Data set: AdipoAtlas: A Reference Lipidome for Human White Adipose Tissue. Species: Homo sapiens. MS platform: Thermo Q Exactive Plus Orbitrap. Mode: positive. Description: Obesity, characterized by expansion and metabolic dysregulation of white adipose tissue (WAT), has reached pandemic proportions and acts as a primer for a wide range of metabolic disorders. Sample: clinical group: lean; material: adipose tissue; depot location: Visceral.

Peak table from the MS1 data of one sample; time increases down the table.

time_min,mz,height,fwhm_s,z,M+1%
2.63,244.131,2.3e5,12,-,-
2.64,601.404,1.3e6,11,2,64
2.64,349.185,8.2e5,5,2,36
2.64,580.399,5.7e5,4,2,66
2.64,713.336,4.7e5,6,1,39
2.64,152.071,4.6e5,5,-,-
2.64,573.373,3.4e5,8,-,-
2.65,544.388,1.6e6,5,2,59
2.65,623.417,1.5e6,12,2,74
2.65,854.576,1.1e6,11,2,83
2.65,637.433,8.0e5,12,2,60
2.65,315.157,7.1e5,4,2,31
2.65,599.748,6.7e5,5,3,69
2.65,357.167,5.5e5,6,2,34
2.65,422.249,3.5e5,9,2,53
2.65,609.092,3.2e5,14,3,120
2.65,154.134,3.1e5,21,-,-
2.65,689.438,2.9e5,7,-,-
2.65,905.122,2.8e5,14,-,-
2.65,208.120,2.8e5,18,-,-
2.65,428.249,2.7e5,13,-,-
2.65,384.254,2.5e5,9,-,-
2.65,720.438,2.1e5,6,-,-
2.66,697.362,2.5e6,6,1,35
2.66,609.903,2.2e6,15,1,13
2.66,313.210,2.2e6,5,2,33
2.66,304.696,1.8e6,5,2,32
2.66,338.194,1.3e6,6,2,34
2.66,604.354,1.1e6,7,1,37
2.66,315.688,1.1e6,5,2,28
2.66,590.403,1.0e6,6,3,68
2.66,622.365,9.7e5,10,1,30
2.66,629.315,8.9e5,5,1,29
2.66,876.589,7.2e5,10,2,108
2.66,601.440,6.9e5,5,2,47
2.66,307.174,6.5e5,6,2,29
2.66,296.183,5.7e5,5,-,-
2.66,650.440,4.8e5,16,-,-
2.66,575.729,4.7e5,12,3,112
2.66,590.903,4.7e5,5,2,52
2.66,860.594,3.7e5,5,1,44
2.66,672.453,3.1e5,13,-,-
2.66,183.124,3.1e5,9,-,-
2.66,315.615,3.1e5,6,-,-
2.66,578.383,2.8e5,7,2,80
2.66,415.260,2.3e5,3,-,-
2.67,622.409,6.3e5,6,2,76
2.67,203.139,6.1e5,11,-,-
2.67,365.685,3.7e5,5,-,-
2.67,537.380,2.8e5,7,2,59
2.67,336.254,2.4e5,6,-,-
2.67,610.404,7.4e5,23,2,39
2.67,280.159,6.2e5,8,-,-
2.67,504.349,5.1e5,5,2,68
2.67,316.285,4.0e5,7,-,-
2.67,394.267,3.7e5,5,2,54
2.67,315.816,3.6e5,3,-,-
2.67,611.879,2.5e5,18,2,112
2.67,214.096,2.2e5,4,-,-
2.68,336.568,1.3e6,4,3,57
2.68,236.149,1.2e6,10,1,11
2.68,508.385,5.9e5,5,-,-
2.68,252.678,5.2e5,5,-,-
2.68,293.191,4.5e5,4,2,43
2.68,362.173,4.5e5,14,-,-
2.68,214.084,4.3e5,6,-,-
2.68,252.929,4.0e5,9,-,-
2.68,589.866,3.2e5,18,-,-
2.68,457.270,2.4e5,7,-,-
2.69,394.518,4.2e5,5,-,-
2.69,473.410,3.4e5,5,-,-
2.69,164.093,3.0e5,5,-,-
2.69,344.353,2.7e5,5,-,-
2.69,513.340,2.3e5,6,-,-
2.70,323.473,8.1e5,4,2,31
2.70,323.723,7.5e5,4,-,-
2.70,155.129,6.5e5,20,-,-
2.70,340.191,6.3e5,10,-,-
2.70,254.175,3.5e5,4,-,-
2.70,256.264,3.3e5,8,-,-
2.70,196.156,2.8e5,5,-,-
2.70,673.460,2.5e5,9,-,-
2.71,431.295,7.0e5,5,-,-
2.71,310.272,6.1e5,7,-,-
2.71,847.582,3.7e5,8,-,-
2.71,181.145,3.6e5,6,-,-
2.71,623.767,2.3e5,11,3,127
2.71,377.143,2.3e5,11,-,-
2.71,390.733,2.3e5,10,2,78
2.72,414.337,2.1e6,4,1,26
2.72,302.306,1.7e6,8,1,25
2.72,192.125,1.5e6,5,1,10
2.72,399.246,1.5e6,7,2,42
2.72,289.287,6.9e5,5,-,-
2.72,169.109,5.4e5,14,-,-
2.72,233.151,4.7e5,12,-,-
2.72,188.093,4.4e5,5,-,-
2.72,666.391,4.4e5,81,-,-
2.72,152.082,4.2e5,13,-,-
2.72,191.129,4.2e5,13,-,-
